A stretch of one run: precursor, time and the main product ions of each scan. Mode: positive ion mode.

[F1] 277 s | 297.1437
                  mz    RelativeIntensity
            110.0795                 0.05
            119.0104                 0.04
            122.0653                 0.15
            123.0720                 0.10
            136.0595                 0.08
            137.0373                 0.05
            269.1382                 0.17
            278.1396                 0.05
            281.0905                 0.21
            297.1423                 1.00

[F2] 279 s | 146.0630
                  mz    RelativeIntensity
             90.0445                 0.16
             92.0470                 0.16
             98.0043                 0.16
             99.0219                 0.19
            102.0423                 0.20
            112.0176                 0.32
            113.0235                 1.00
            114.0399                 0.18
            126.0412                 0.25
            144.0491                 0.18

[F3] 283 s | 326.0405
                  mz    RelativeIntensity
            110.0636                 0.19
            260.0249                 0.10
            261.0255                 0.23
            279.0322                 0.12
            279.9957                 0.18
            295.0321                 0.20
            308.0269                 1.00
            309.0271                 0.32
            310.0128                 0.16
            324.1428                 0.56

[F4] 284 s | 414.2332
                  mz    RelativeIntensity
            270.1452                 0.62
            285.1035                 1.00
            286.0895                 0.51
            326.1086                 0.40
            371.0763                 0.42
            386.2488                 0.57
            387.2494                 0.49
            396.2187                 0.42
            397.2185                 0.58
            398.2293                 0.39

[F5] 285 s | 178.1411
                  mz    RelativeIntensity
             94.0605                 0.37
             97.0717                 0.31
            106.0645                 0.33
            107.0632                 0.43
            108.0780                 1.00
            109.0724                 0.79
            119.0536                 0.27
            121.0751                 0.81
            133.0746                 0.32
            135.0910                 0.28

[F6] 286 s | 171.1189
                  mz    RelativeIntensity
             95.0437                 0.09
             96.0745                 0.23
             98.0899                 1.00
            100.0672                 0.20
            109.0711                 0.08
            111.0643                 0.08
            113.0819                 0.09
            126.0919                 0.08
            129.0960                 0.08
            152.0450                 0.09

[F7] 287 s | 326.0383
                  mz    RelativeIntensity
            260.0260                 0.10
            261.0325                 0.13
            264.0008                 0.07
            280.0114                 0.19
            295.0169                 0.09
            308.0293                 0.84
            309.0287                 0.22
            310.0299                 0.08
            324.1367                 0.13
            326.0383                 1.00

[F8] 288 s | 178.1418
                  mz    RelativeIntensity
             93.0510                 0.27
             94.0593                 0.30
            106.0596                 0.40
            107.0647                 0.33
            108.0763                 1.00
            109.0747                 0.82
            120.0713                 0.27
            121.0759                 0.84
            133.0737                 0.36
            135.0889                 0.49

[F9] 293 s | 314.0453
                  mz    RelativeIntensity
             93.0418                 0.30
            107.0151                 0.37
            124.0451                 0.30
            125.0377                 0.33
            266.0833                 0.30
            284.0871                 0.63
            298.1227                 0.44
            299.1945                 0.31
            300.0677                 1.00
            312.0815                 0.38

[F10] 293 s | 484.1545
                  mz    RelativeIntensity
            256.0301                 0.09
            295.1582                 0.13
            314.0428                 1.00
            315.0521                 0.20
            316.0627                 0.09
            326.0284                 0.20
            332.0569                 0.14
            346.0721                 0.10
            355.0816                 0.24
            373.1189                 0.15

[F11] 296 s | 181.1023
                  mz    RelativeIntensity
             92.0600                 0.24
             93.0480                 0.40
            107.0576                 0.41
            108.0827                 0.42
            109.0713                 0.27
            118.0692                 0.42
            121.0712                 0.68
            123.1073                 0.28
            133.0762                 1.00
            136.0745                 0.33

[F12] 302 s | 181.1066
                  mz    RelativeIntensity
             93.0424                 0.59
             94.0550                 0.52
             95.0432                 0.70
            104.0457                 0.34
            106.0596                 0.43
            107.0539                 0.35
            118.0535                 0.37
            120.0687                 0.47
            121.0728                 0.72
            122.0715                 1.00

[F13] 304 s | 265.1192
                  mz    RelativeIntensity
             81.0490                 0.33
            100.0686                 0.34
            105.0422                 0.32
            115.0471                 0.90
            118.0689                 0.35
            123.0775                 1.00
            130.0238                 0.31
            144.0536                 0.37
            257.0459                 0.41
            262.9949                 0.33

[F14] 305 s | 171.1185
                  mz    RelativeIntensity
             97.0627                 1.00
             98.0871                 0.61
             99.1008                 0.17
            101.0001                 0.09
            109.0715                 0.17
            113.0472                 0.08
            114.0822                 0.16
            115.0891                 0.14
            123.0503                 0.10
            126.0837                 0.16

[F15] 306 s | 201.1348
                  mz    RelativeIntensity
             99.0541                 0.07
            101.0563                 0.07
            102.0867                 1.00
            103.0526                 0.22
            115.0603                 0.14
            116.0635                 0.11
            117.0898                 0.09
            118.0607                 0.12
            123.0788                 0.16
            128.0901                 0.09

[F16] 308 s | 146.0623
                  mz    RelativeIntensity
             90.0425                 0.24
             91.0484                 0.50
             94.0552                 0.09
            104.0456                 0.30
            111.0075                 0.08
            112.0292                 0.17
            113.0227                 0.13
            117.0569                 0.56
            118.0582                 0.18
            146.0605                 1.00

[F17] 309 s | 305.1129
                  mz    RelativeIntensity
             91.0481                 0.15
            110.0675                 0.15
            123.0799                 0.15
            127.0451                 0.12
            260.0943                 0.12
            277.1079                 1.00
            278.1158                 0.16
            286.1202                 0.25
            287.1561                 0.18
            303.1379                 0.24

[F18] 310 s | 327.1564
                  mz    RelativeIntensity
            112.0722                 0.16
            146.0585                 0.29
            261.0087                 0.71
            262.0034                 0.21
            263.0122                 0.26
            297.0965                 0.19
            309.0070                 1.00
            310.0135                 0.20
            325.1423                 0.24
            327.1543                 0.95

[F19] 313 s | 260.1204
                  mz    RelativeIntensity
             91.0479                 0.46
            103.0483                 0.36
            104.0486                 0.43
            107.0469                 0.37
            115.0481                 0.47
            117.0587                 0.43
            118.0554                 0.44
            130.0583                 1.00
            131.0693                 0.45
            146.0618                 0.45

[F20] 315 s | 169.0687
                  mz    RelativeIntensity
             96.0346                 0.20
             97.0634                 0.46
             98.0921                 1.00
             99.0474                 0.22
            113.1054                 0.12
            115.0534                 0.20
            126.0803                 0.34
            134.0289                 0.23
            152.0312                 0.48
            153.0383                 0.17

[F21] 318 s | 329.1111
                  mz    RelativeIntensity
            110.0697                 0.10
            118.0500                 0.03
            123.0823                 0.06
            124.0881                 0.03
            152.0350                 0.03
            262.0124                 0.03
            269.1104                 0.04
            309.0082                 0.06
            327.1256                 0.07
            329.1122                 1.00

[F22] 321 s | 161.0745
                  mz    RelativeIntensity
             92.0475                 0.45
            111.0389                 0.22
            115.0525                 0.28
            116.0420                 0.25
            117.0511                 0.30
            120.0538                 1.00
            130.0547                 0.30
            131.0443                 0.28
            145.0780                 0.39
            147.0809                 0.25

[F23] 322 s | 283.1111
                  mz    RelativeIntensity
             93.0580                 0.22
            104.0423                 0.22
            106.0533                 0.22
            110.0488                 0.38
            264.0730                 0.36
            265.0933                 0.41
            267.0965                 0.23
            268.0548                 0.24
            281.0923                 0.35
            283.1086                 1.00

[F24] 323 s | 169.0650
                  mz    RelativeIntensity
             98.0911                 0.35
            107.0523                 0.15
            109.0711                 0.24
            114.0883                 1.00
            115.0568                 0.24
            123.0861                 0.18
            128.0823                 0.17
            134.0217                 0.33
            137.1048                 0.21
            152.0389                 0.60

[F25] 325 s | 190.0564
                  mz    RelativeIntensity
             89.0359                 0.62
             95.0536                 0.32
            100.0185                 0.28
            105.0412                 0.33
            106.0698                 0.28
            107.0622                 0.30
            116.0474                 0.75
            117.0517                 1.00
            131.0574                 0.32
            148.0791                 0.29

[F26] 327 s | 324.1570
                  mz    RelativeIntensity
             97.0527                 0.03
             98.0544                 0.03
            108.0419                 0.02
            127.0833                 0.04
            279.0878                 0.03
            288.1275                 0.04
            306.1339                 0.20
            307.1395                 0.06
            322.1769                 0.03
            324.1523                 1.00

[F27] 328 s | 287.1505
                  mz    RelativeIntensity
            103.0541                 0.44
            109.0442                 0.33
            115.0420                 0.34
            118.0646                 0.40
            123.0795                 0.58
            139.0918                 0.62
            182.0823                 0.34
            270.1142                 0.37
            271.1137                 1.00
            285.1350                 0.53

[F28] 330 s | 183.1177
                  mz    RelativeIntensity
             94.0532                 0.46
             94.9923                 0.19
             95.0588                 0.35
             96.0659                 0.17
             99.0307                 0.17
            107.0548                 1.00
            108.0624                 0.27
            110.0350                 0.17
            122.0741                 0.32
            135.0708                 0.20

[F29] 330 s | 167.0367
                  mz    RelativeIntensity
             89.0426                 0.24
             92.0429                 0.25
             94.0584                 1.00
            104.0415                 0.27
            106.0557                 0.23
            115.0522                 0.70
            122.0603                 0.23
            133.0574                 0.24
            139.0340                 0.41
            141.0526                 0.29

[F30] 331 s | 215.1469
                  mz    RelativeIntensity
             91.0506                 0.70
            104.0494                 0.33
            107.0509                 0.47
            113.0730                 1.00
            114.0339                 0.32
            116.0466                 0.44
            116.1052                 0.27
            119.0469                 0.95
            120.0372                 0.53
            122.0633                 0.54

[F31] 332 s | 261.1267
                  mz    RelativeIntensity
             91.0479                 0.12
             98.0539                 0.12
            107.0467                 1.00
            108.0512                 0.07
            113.0658                 0.04
            119.0457                 0.06
            123.0743                 0.04
            130.0624                 0.03
            136.0746                 0.16
            261.1245                 0.21

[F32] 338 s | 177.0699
                  mz    RelativeIntensity
             94.0536                 0.68
            102.0340                 1.00
            103.0424                 0.52
            106.0549                 0.39
            117.0558                 0.46
            118.0639                 0.42
            120.0791                 0.35
            129.0512                 0.78
            130.0271                 0.96
            145.0670                 0.46

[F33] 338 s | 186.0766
                  mz    RelativeIntensity
             97.0614                 0.28
             98.0480                 0.71
            104.0414                 0.59
            107.0785                 0.28
            111.0150                 0.24
            114.0355                 0.30
            115.0505                 1.00
            138.0513                 0.24
            140.0486                 0.32
            144.0316                 0.36

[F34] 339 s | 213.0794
                  mz    RelativeIntensity
             95.0576                 0.23
             98.0551                 1.00
            106.0714                 0.30
            107.0505                 0.43
            109.0513                 0.36
            115.0512                 0.58
            116.0438                 0.35
            119.0452                 0.25
            120.0607                 0.33
            126.1201                 0.23

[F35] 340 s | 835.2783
                  mz    RelativeIntensity
            301.1039                 0.50
            333.0395                 0.74
            334.0571                 0.58
            335.0450                 0.30
            357.0661                 0.54
            536.2849                 0.27
            575.1700                 0.58
            576.1509                 1.00
            577.1415                 0.77
            678.4434                 0.30

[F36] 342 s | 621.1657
                  mz    RelativeIntensity
            261.1118                 0.12
            279.1383                 0.09
            333.0578                 0.36
            334.0538                 0.14
            356.0645                 0.15
            359.0520                 0.12
            361.0507                 1.00
            362.0612                 0.21
            402.0653                 0.08
            575.1517                 0.19

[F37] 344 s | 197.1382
                  mz    RelativeIntensity
             97.0691                 0.19
             98.0528                 0.76
            100.0715                 0.97
            107.0560                 0.09
            109.0778                 0.14
            112.0325                 0.13
            124.1070                 1.00
            125.0777                 0.09
            137.0731                 0.18
            154.0870                 0.11

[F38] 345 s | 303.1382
                  mz    RelativeIntensity
             98.0554                 0.12
            107.0428                 0.14
            119.0423                 0.05
            123.0787                 0.20
            261.1264                 0.28
            262.1281                 0.07
            285.1212                 1.00
            286.1235                 0.18
            287.1259                 0.07
            301.1500                 0.06

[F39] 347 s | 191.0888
                  mz    RelativeIntensity
             91.0486                 0.43
            101.0404                 0.15
            104.0453                 0.79
            117.0521                 0.19
            118.0604                 0.17
            128.0509                 1.00
            129.0456                 0.34
            130.0432                 0.14
            132.0443                 0.20
            146.0571                 0.83

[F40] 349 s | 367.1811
                  mz    RelativeIntensity
             98.0577                 0.12
            110.0582                 0.11
            281.0771                 0.14
            323.0551                 0.11
            323.1503                 0.23
            329.0874                 0.22
            348.1502                 0.16
            350.1354                 0.12
            351.1063                 0.12
            365.0896                 1.00

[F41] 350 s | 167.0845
                  mz    RelativeIntensity
             93.0403                 0.08
             94.0592                 0.13
             95.0528                 0.08
            104.0462                 0.08
            107.0571                 0.36
            108.0669                 0.21
            109.0682                 0.10
            121.0727                 1.00
            122.0811                 0.47
            167.0847                 0.08

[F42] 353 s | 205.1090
                  mz    RelativeIntensity
             91.0491                 0.19
            103.0511                 0.67
            104.0569                 0.07
            105.0676                 0.06
            114.0415                 0.15
            120.0781                 1.00
            121.0805                 0.11
            130.0622                 0.04
            131.0496                 0.07
            132.0764                 0.09

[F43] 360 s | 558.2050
                  mz    RelativeIntensity
            269.0527                 0.09
            310.0859                 0.11
            333.0984                 0.06
            336.1017                 0.16
            362.0789                 1.00
            363.0897                 0.13
            380.0901                 0.72
            381.0916                 0.10
            403.1019                 0.46
            404.1003                 0.08

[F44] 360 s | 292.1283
                  mz    RelativeIntensity
             96.0361                 1.00
             98.0598                 0.28
            107.0418                 0.31
            120.0348                 0.38
            127.0839                 0.62
            132.0356                 0.33
            258.0464                 0.28
            290.1376                 0.34
            290.2837                 0.30
            292.1251                 0.72

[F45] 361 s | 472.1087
                  mz    RelativeIntensity
             91.0468                 0.20
            113.0670                 0.24
            267.0784                 0.23
            274.1200                 1.00
            275.1230                 0.25
            275.9847                 0.34
            277.0983                 0.42
            278.1155                 0.41
            336.0988                 0.23
            470.1626                 0.21

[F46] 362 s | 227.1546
                  mz    RelativeIntensity
             86.0896                 0.14
             96.0399                 0.17
             98.0417                 0.15
            113.0673                 1.00
            114.0635                 0.18
            115.0532                 0.62
            128.0585                 0.18
            154.0612                 0.25
            181.0724                 0.20
            182.1002                 0.15

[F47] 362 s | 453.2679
                  mz    RelativeIntensity
             96.0346                 0.20
            103.0500                 0.14
            112.0424                 0.11
            113.0669                 1.00
            114.0749                 0.32
            227.1400                 0.11
            257.0982                 0.16
            435.2273                 0.16
            436.2333                 0.12
            451.1778                 0.15

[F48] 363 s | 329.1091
                  mz    RelativeIntensity
            118.0646                 0.18
            123.0762                 1.00
            128.0525                 0.26
            268.9960                 0.33
            282.0182                 0.54
            283.0859                 0.21
            284.0934                 0.23
            311.1169                 0.32
            313.1090                 0.18
            327.1339                 0.61

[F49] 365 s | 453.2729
                  mz    RelativeIntensity
             93.0531                 0.08
             96.0353                 0.21
             97.0673                 0.11
            108.0512                 0.07
            113.0683                 1.00
            114.0725                 0.41
            124.1058                 0.23
            227.1407                 0.32
            276.1301                 0.07
            435.2369                 0.07

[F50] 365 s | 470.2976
                  mz    RelativeIntensity
            108.0459                 0.24
            113.0834                 0.29
            115.0704                 0.28
            124.1058                 0.25
            129.0638                 0.60
            243.1259                 0.27
            271.0942                 0.33
            273.0345                 0.24
            274.1078                 1.00
            334.1385                 0.28

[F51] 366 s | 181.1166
                  mz    RelativeIntensity
             91.0492                 0.72
             93.0624                 0.27
             94.0594                 0.21
            107.0574                 0.27
            109.0916                 0.18
            119.0913                 0.18
            121.0613                 1.00
            122.0705                 0.36
            125.1063                 0.49
            153.0952                 0.17

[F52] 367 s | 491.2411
                  mz    RelativeIntensity
            107.0401                 0.49
            114.0844                 0.20
            263.1318                 1.00
            264.1343                 0.29
            265.1360                 0.49
            296.0991                 0.22
            297.0695                 0.19
            301.1035                 0.20
            465.1793                 0.22
            489.2182                 0.18

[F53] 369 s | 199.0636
                  mz    RelativeIntensity
             97.0325                 0.22
             98.0533                 1.00
             99.0561                 0.10
            100.0715                 0.38
            108.0468                 0.23
            109.0737                 0.18
            122.0754                 0.11
            124.1111                 0.30
            126.0623                 0.11
            154.0742                 0.20

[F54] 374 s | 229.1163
                  mz    RelativeIntensity
             98.0497                 0.13
            103.0495                 0.05
            104.0530                 0.08
            114.0536                 0.20
            117.0598                 0.05
            125.0689                 1.00
            126.0724                 0.08
            130.0597                 0.08
            153.0978                 0.13
            181.1000                 0.23

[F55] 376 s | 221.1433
                  mz    RelativeIntensity
            102.0301                 0.17
            104.0459                 1.00
            105.0557                 0.13
            119.0545                 0.11
            120.0415                 0.22
            129.0424                 0.40
            130.0346                 0.89
            132.0781                 0.38
            147.0560                 0.48
            175.0910                 0.35

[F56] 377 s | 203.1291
                  mz    RelativeIntensity
             78.0439                 0.29
             98.0881                 0.37
            103.0450                 0.30
            103.0904                 0.32
            104.0464                 1.00
            106.0715                 0.45
            121.0623                 0.46
            123.0754                 0.55
            131.0504                 0.32
            155.0706                 0.33

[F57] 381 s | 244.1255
                  mz    RelativeIntensity
            102.0401                 0.04
            103.0504                 0.44
            104.0566                 0.04
            128.0488                 0.03
            130.0632                 1.00
            131.0662                 0.11

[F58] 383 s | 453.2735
                  mz    RelativeIntensity
            111.0891                 0.13
            114.0821                 1.00
            124.1081                 0.52
            125.0701                 0.14
            126.1263                 0.13
            136.1106                 0.55
            143.0792                 0.10
            153.1390                 0.61
            181.1380                 0.20
            227.1543                 0.54

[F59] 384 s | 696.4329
                  mz    RelativeIntensity
            153.1389                 0.10
            181.1381                 0.15
            227.1542                 0.26
            228.1546                 0.04
            453.2717                 1.00
            454.2749                 0.38
            455.2762                 0.05

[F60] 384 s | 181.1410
                  mz    RelativeIntensity
             91.0473                 0.14
             92.0494                 0.08
             93.0637                 0.10
             94.0585                 1.00
             97.0573                 0.06
            102.0448                 0.08
            103.0570                 0.09
            120.0387                 0.06
            121.0630                 0.49
            125.9995                 0.04

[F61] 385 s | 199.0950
                  mz    RelativeIntensity
            103.0458                 0.24
            126.0455                 0.56
            127.0519                 1.00
            128.0494                 0.78
            129.0449                 0.27
            146.0594                 0.22
            153.0572                 0.24
            154.0676                 0.63
            155.0614                 0.83
            181.0779                 0.50

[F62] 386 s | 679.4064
                  mz    RelativeIntensity
            153.1531                 0.09
            181.1369                 0.10
            227.1413                 0.15
            412.1588                 0.09
            451.1475                 0.09
            452.0673                 0.20
            453.2726                 1.00
            454.2670                 0.27
            455.1475                 0.12
            455.2781                 0.14

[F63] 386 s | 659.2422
                  mz    RelativeIntensity
            299.0603                 0.32
            433.1199                 0.56
            434.1036                 0.33
            450.0980                 0.23
            451.1250                 0.59
            474.1324                 0.53
            506.1797                 0.47
            507.1853                 1.00
            508.1848                 0.32
            548.2073                 0.32

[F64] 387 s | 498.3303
                  mz    RelativeIntensity
            184.7770                 0.17
            271.0979                 0.29
            271.9949                 0.24
            272.1378                 0.34
            273.1165                 0.38
            274.1130                 1.00
            275.1186                 0.17
            278.1911                 0.17
            478.1305                 0.23
            482.2081                 0.16

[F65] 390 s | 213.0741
                  mz    RelativeIntensity
            109.0484                 0.07
            113.0369                 0.37
            114.0407                 0.06
            115.0533                 0.14
            116.0425                 0.11
            137.0214                 0.09
            140.0479                 1.00
            141.0528                 0.15
            167.0517                 0.06
            185.0722                 0.06

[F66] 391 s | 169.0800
                  mz    RelativeIntensity
             89.0328                 0.04
            113.0365                 0.03
            114.0429                 0.06
            115.0519                 1.00
            116.0532                 0.18
            140.0470                 0.05
            141.0552                 0.05
            142.0626                 0.03
            169.0798                 0.12

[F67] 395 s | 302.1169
                  mz    RelativeIntensity
            103.0489                 0.04
            115.0499                 0.04
            130.0644                 0.16
            134.0563                 0.03
            255.1097                 0.03
            265.0888                 0.07
            283.1062                 1.00
            284.1061                 0.23
            285.1172                 0.08
            287.1260                 0.03

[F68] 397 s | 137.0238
                  mz    RelativeIntensity
             92.0361                 0.47
             94.8817                 0.12
            109.0612                 0.28
            111.0535                 0.19
            120.0403                 1.00
            124.1131                 0.06

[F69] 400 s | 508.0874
                  mz    RelativeIntensity
            120.0769                 0.13
            279.1367                 0.13
            279.9918                 0.24
            283.1147                 0.17
            285.0889                 0.12
            418.0311                 0.36
            419.0351                 1.00
            420.0381                 0.21
            421.0304                 0.14
            508.0804                 0.40

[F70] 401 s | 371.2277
                  mz    RelativeIntensity
            107.0462                 0.25
            109.0735                 0.25
            111.0425                 0.32
            293.0966                 0.35
            301.0332                 0.55
            329.0252                 0.28
            337.0924                 0.33
            353.1390                 0.26
            355.0978                 0.36
            369.1595                 1.00

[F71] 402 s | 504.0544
                  mz    RelativeIntensity
            120.0771                 0.15
            259.1082                 0.08
            267.0802                 0.06
            275.1382                 1.00
            276.1451                 0.15
            277.1221                 0.13
            279.1304                 0.07
            415.0043                 0.07
            416.0121                 0.06
            418.0310                 0.13

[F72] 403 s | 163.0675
                  mz    RelativeIntensity
             96.0383                 0.42
            103.0648                 0.76
            104.0444                 0.92
            105.0626                 1.00
            107.0642                 0.10
            108.0563                 0.51
            120.0436                 0.39
            121.0565                 0.30
            131.0503                 0.63
            132.0607                 0.41

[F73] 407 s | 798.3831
                  mz    RelativeIntensity
            120.0783                 0.13
            261.1238                 1.00
            262.1259                 0.34
            263.1283                 0.03
            521.2401                 0.42
            522.2427                 0.26
            523.2458                 0.05

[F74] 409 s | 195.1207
                  mz    RelativeIntensity
             94.0579                 0.68
             98.0507                 0.38
            106.0570                 0.20
            108.0739                 0.26
            121.0747                 0.35
            122.0543                 0.19
            133.0690                 0.20
            135.0922                 1.00
            136.0933                 0.56
            177.0977                 0.17

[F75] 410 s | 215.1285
                  mz    RelativeIntensity
            102.0408                 0.19
            103.0463                 0.21
            104.0470                 0.23
            108.0381                 0.20
            115.0529                 1.00
            116.0426                 0.19
            120.0601                 0.20
            141.0691                 0.40
            169.0940                 0.21
            198.0853                 0.24

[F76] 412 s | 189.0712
                  mz    RelativeIntensity
             89.0318                 0.29
             90.0273                 0.06
             92.0537                 0.04
            104.0414                 0.04
            116.0466                 1.00
            117.0532                 0.15
            128.0501                 0.18
            130.0608                 0.04
            134.0579                 0.06
            172.0356                 0.26

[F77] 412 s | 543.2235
                  mz    RelativeIntensity
            261.1210                 0.05
            279.1373                 0.06
            280.1293                 0.07
            281.1108                 0.05
            282.1482                 0.06
            283.1063                 1.00
            284.1101                 0.22
            297.1351                 0.04
            527.2059                 0.18
            528.2372                 0.04

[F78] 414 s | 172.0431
                  mz    RelativeIntensity
             89.0346                 1.00
             93.0441                 0.33
             99.0131                 0.34
            115.0620                 0.36
            116.0442                 0.84
            117.0443                 0.35
            122.0578                 0.25
            140.0513                 0.26
            144.0379                 0.32
            145.0757                 0.34

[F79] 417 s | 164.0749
                  mz    RelativeIntensity
             91.0492                 0.10
             95.0308                 1.00
             96.0383                 0.20
            108.0419                 0.24
            117.0550                 0.12
            120.0423                 0.54
            121.0482                 0.28
            122.0599                 0.14
            127.0224                 0.08
            149.0438                 0.10

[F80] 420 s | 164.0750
                  mz    RelativeIntensity
             91.0450                 0.11
             94.0248                 0.05
             95.0319                 1.00
             96.0350                 0.16
            108.0407                 0.15
            117.0567                 0.07
            120.0403                 0.37
            121.0493                 0.11
            122.0576                 0.12
            134.0559                 0.05

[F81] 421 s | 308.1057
                  mz    RelativeIntensity
            103.0447                 0.31
            107.0456                 0.42
            113.0183                 0.68
            115.0446                 0.49
            118.0609                 0.29
            126.0313                 0.31
            262.0961                 1.00
            263.1297                 0.33
            293.0945                 0.34
            306.1063                 0.79

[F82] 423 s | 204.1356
                  mz    RelativeIntensity
             92.0182                 0.04
             94.0343                 0.02
            109.0475                 0.03
            119.0331                 0.49
            120.0375                 0.03
            136.0610                 1.00
            137.0559                 0.12
            148.0618                 0.10

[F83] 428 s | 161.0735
                  mz    RelativeIntensity
             89.0298                 0.66
             91.0429                 0.43
             92.0482                 0.24
            107.0562                 0.29
            108.0300                 0.22
            117.0497                 0.42
            118.0590                 1.00
            120.0350                 0.46
            130.0601                 0.24
            144.0409                 0.51

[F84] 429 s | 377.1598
                  mz    RelativeIntensity
            120.0754                 0.02
            216.0905                 0.04
            317.1346                 0.02
            345.1316                 0.63
            346.1301                 0.11
            375.1340                 0.01
            377.1570                 1.00

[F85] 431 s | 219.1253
                  mz    RelativeIntensity
             91.0480                 0.17
            102.0414                 0.08
            103.0506                 0.82
            104.0526                 0.13
            105.0686                 0.05
            113.0312                 0.10
            119.0683                 0.03
            120.0783                 1.00
            121.0793                 0.12
            128.0560                 0.07

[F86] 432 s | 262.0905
                  mz    RelativeIntensity
             91.0469                 0.04
             98.0427                 0.05
            103.0507                 0.45
            104.0543                 0.05
            114.0527                 0.12
            120.0774                 1.00
            121.0800                 0.10
            126.0451                 0.03
            131.0499                 0.02
            170.0715                 0.03

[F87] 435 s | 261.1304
                  mz    RelativeIntensity
             91.0488                 0.04
             98.0420                 0.06
            103.0508                 0.46
            104.0535                 0.05
            114.0517                 0.15
            120.0786                 1.00
            121.0802                 0.11
            126.0418                 0.03
            131.0482                 0.02
            170.0736                 0.03

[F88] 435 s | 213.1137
                  mz    RelativeIntensity
            113.0358                 0.03
            115.0521                 1.00
            116.0541                 0.14
            140.0479                 0.19
            141.0536                 0.05
            142.0627                 0.02
            167.0688                 0.03
            195.0931                 0.05

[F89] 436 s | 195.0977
                  mz    RelativeIntensity
             90.0281                 0.15
             96.0623                 0.17
             98.0013                 0.14
            114.0301                 0.19
            115.0532                 1.00
            116.0519                 0.30
            117.0435                 0.24
            140.0499                 0.24
            146.0528                 0.16
            195.0976                 0.24

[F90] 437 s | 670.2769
                  mz    RelativeIntensity
            120.0803                 0.38
            261.1172                 1.00
            280.1019                 0.50
            317.0746                 0.59
            340.0864                 0.41
            364.1066                 0.34
            412.1533                 0.59
            413.1501                 0.39
            581.2242                 0.36
            583.2191                 0.72

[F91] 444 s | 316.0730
                  mz    RelativeIntensity
            130.0582                 0.03
            270.0871                 0.43
            271.0931                 0.11
            283.1060                 1.00
            284.1111                 0.20
            285.1070                 0.04
            316.0742                 0.27

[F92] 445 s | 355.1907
                  mz    RelativeIntensity
            292.1559                 0.11
            307.1527                 0.18
            309.1792                 1.00
            310.1691                 0.14
            319.1653                 0.95
            320.1588                 0.17
            337.1156                 0.32
            338.1131                 0.13
            338.2174                 0.11
            353.1598                 0.16

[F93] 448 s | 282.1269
                  mz    RelativeIntensity
            108.0417                 0.03
            130.0627                 0.05
            154.0612                 0.05
            155.0599                 0.04
            181.0860                 0.02
            262.0903                 0.09
            263.0873                 0.09
            264.1001                 0.04
            266.0968                 0.04
            280.1107                 1.00

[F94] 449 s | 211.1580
                  mz    RelativeIntensity
             98.0511                 0.42
            109.0809                 0.10
            114.0901                 1.00
            125.0676                 0.09
            137.0744                 0.08
            138.1267                 0.36
            153.0637                 0.11
            154.0744                 0.22
            155.1533                 0.19
            183.1500                 0.10

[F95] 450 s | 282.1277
                  mz    RelativeIntensity
            130.0688                 0.04
            154.0640                 0.05
            181.0769                 0.05
            262.0845                 0.04
            263.0888                 0.07
            264.0822                 0.05
            265.1270                 0.03
            266.0515                 0.05
            267.1222                 0.04
            280.1084                 1.00

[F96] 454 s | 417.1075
                  mz    RelativeIntensity
            112.1055                 0.05
            137.0224                 0.70
            251.0834                 0.05
            265.1523                 0.07
            282.1799                 0.66
            283.1873                 0.10
            327.1104                 0.12
            372.1074                 0.05
            373.1179                 0.05
            417.1097                 1.00

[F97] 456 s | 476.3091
                  mz    RelativeIntensity
            120.0757                 0.08
            133.0827                 0.13
            287.0952                 0.08
            300.1275                 0.17
            301.1325                 0.11
            309.1811                 0.07
            415.2549                 0.10
            459.2750                 1.00
            460.2829                 0.18
            474.1774                 0.12

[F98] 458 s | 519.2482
                  mz    RelativeIntensity
            112.1052                 0.09
            137.0195                 0.06
            265.1444                 0.07
            282.1793                 0.79
            283.1753                 0.11
            311.1032                 0.11
            383.2342                 0.14
            418.1911                 0.07
            484.2176                 0.06
            519.2441                 1.00

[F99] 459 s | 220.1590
                  mz    RelativeIntensity
            103.0517                 0.13
            104.0484                 0.08
            107.0590                 0.42
            108.0721                 0.10
            115.0550                 0.13
            119.0629                 0.09
            120.0717                 0.14
            121.0547                 0.09
            125.0666                 0.16
            135.0911                 1.00

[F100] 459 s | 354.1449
                  mz    RelativeIntensity
            281.1240                 0.73
            282.1378                 0.42
            292.1383                 0.90
            293.1136                 0.44
            309.1746                 0.66
            310.1457                 1.00
            311.1788                 0.42
            337.1519                 0.50
            338.1133                 0.44
            352.1572                 0.43

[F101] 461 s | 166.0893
                  mz    RelativeIntensity
             94.0626                 0.36
            103.0505                 1.00
            110.0530                 0.23
            120.0692                 0.51
            121.0707                 0.99
            122.0872                 0.28
            124.1129                 0.35
            125.0632                 0.40
            132.0575                 0.41
            137.0979                 0.26

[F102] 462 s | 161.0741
                  mz    RelativeIntensity
            103.0422                 0.56
            104.0422                 0.84
            108.0401                 0.48
            117.0386                 0.76
            119.0478                 1.00
            120.0407                 0.85
            121.0372                 0.51
            131.0581                 0.50
            133.0731                 0.45
            134.0607                 0.89

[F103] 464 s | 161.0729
                  mz    RelativeIntensity
             92.0107                 0.56
            105.0602                 0.47
            106.0594                 0.71
            108.0404                 1.00
            115.0521                 0.65
            118.0399                 0.63
            131.0540                 0.52
            132.0627                 0.77
            134.0496                 0.77
            144.0729                 0.44

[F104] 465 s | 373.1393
                  mz    RelativeIntensity
            105.0584                 0.07
            107.0634                 0.08
            122.0742                 0.07
            327.1272                 0.09
            353.1092                 0.06
            355.1667                 0.07
            356.1511                 0.09
            357.1267                 0.07
            371.1488                 0.23
            373.1423                 1.00

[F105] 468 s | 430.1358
                  mz    RelativeIntensity
            101.0324                 0.03
            130.0622                 0.06
            296.0767                 0.24
            297.0725                 0.04
            398.1102                 0.12
            399.1102                 0.05
            412.1267                 0.08
            413.1399                 0.04
            428.2256                 0.09
            430.1384                 1.00

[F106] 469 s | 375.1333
                  mz    RelativeIntensity
            105.0695                 0.03
            109.0690                 0.02
            287.1198                 0.02
            289.0966                 0.02
            329.1176                 0.02
            356.1742                 0.02
            357.1088                 0.03
            358.1475                 0.02
            373.1406                 0.14
            375.1350                 1.00

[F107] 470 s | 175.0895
                  mz    RelativeIntensity
            101.0445                 0.03
            102.0424                 0.27
            103.0501                 0.84
            104.0525                 0.15
            128.0454                 0.10
            129.0363                 0.04
            129.9759                 0.02
            130.0638                 1.00
            131.0665                 0.15
            144.0764                 0.02

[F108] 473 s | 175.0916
                  mz    RelativeIntensity
            102.0386                 0.12
            103.0511                 0.72
            104.0539                 0.10
            117.0533                 0.05
            128.0439                 0.04
            130.0633                 1.00
            131.0671                 0.15

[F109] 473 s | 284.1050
                  mz    RelativeIntensity
            104.0490                 0.04
            107.0561                 0.10
            115.0491                 0.05
            132.0429                 0.05
            135.0537                 0.14
            248.0794                 0.05
            266.0911                 1.00
            267.1028                 0.26
            268.1101                 0.05
            284.1033                 0.77

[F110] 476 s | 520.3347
                  mz    RelativeIntensity
            133.0853                 0.15
            345.1362                 0.14
            346.1780                 0.15
            348.1731                 0.18
            418.1953                 0.74
            419.2043                 0.19
            459.2657                 0.13
            503.3031                 1.00
            504.3034                 0.18
            518.1763                 0.13

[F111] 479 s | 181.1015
                  mz    RelativeIntensity
             94.0620                 0.52
            105.0375                 0.46
            107.0626                 0.71
            109.0826                 0.40
            115.0502                 0.65
            119.0523                 0.62
            120.0673                 1.00
            121.0684                 0.72
            135.0924                 0.96
            136.0926                 0.88

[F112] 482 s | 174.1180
                  mz    RelativeIntensity
             86.0842                 0.03
            101.0369                 0.03
            102.0443                 0.13
            103.0492                 0.68
            104.0489                 0.05
            117.0520                 0.04
            128.0490                 0.07
            130.0632                 1.00
            131.0642                 0.05
            158.0551                 0.02

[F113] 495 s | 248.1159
                  mz    RelativeIntensity
            103.0478                 0.29
            104.0415                 0.21
            115.0521                 1.00
            116.0481                 0.46
            117.0540                 0.54
            118.0582                 0.42
            128.0599                 0.51
            129.0681                 0.27
            130.0685                 0.35
            154.0589                 0.22

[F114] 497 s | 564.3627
                  mz    RelativeIntensity
            288.1259                 0.07
            336.0944                 0.10
            353.2082                 0.09
            493.2181                 0.10
            503.2970                 0.12
            534.1926                 0.08
            547.3303                 1.00
            548.3382                 0.29
            562.2129                 0.12
            564.3547                 0.28

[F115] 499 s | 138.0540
                  mz    RelativeIntensity
             92.0431                 0.52
             93.0460                 0.06
            120.0412                 1.00
            121.0454                 0.14

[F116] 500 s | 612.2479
                  mz    RelativeIntensity
            281.0505                 0.07
            358.1192                 0.08
            376.1360                 0.14
            401.0889                 0.09
            402.1087                 1.00
            403.1129                 0.27
            404.1024                 0.09
            420.1252                 0.40
            421.1198                 0.08
            443.1366                 0.24

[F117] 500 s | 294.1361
                  mz    RelativeIntensity
            104.0484                 0.15
            117.0574                 0.15
            118.0630                 0.35
            120.0403                 0.25
            130.0644                 0.49
            146.0579                 0.85
            147.0674                 0.21
            276.1192                 0.19
            277.1177                 0.15
            294.1335                 1.00

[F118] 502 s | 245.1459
                  mz    RelativeIntensity
             98.0512                 0.20
            103.0513                 0.61
            104.0554                 0.06
            105.0671                 0.05
            112.0242                 0.05
            120.0782                 1.00
            121.0791                 0.09
            125.0691                 0.07
            153.0650                 0.06
            154.0748                 0.18

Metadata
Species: Bacillus velezensis
Acquired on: micrOTOF-Q II
Preparation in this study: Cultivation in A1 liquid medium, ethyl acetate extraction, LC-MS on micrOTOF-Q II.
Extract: ethyl acetate
Material: culture extract
Medium: A1 liquid medium
Dataset: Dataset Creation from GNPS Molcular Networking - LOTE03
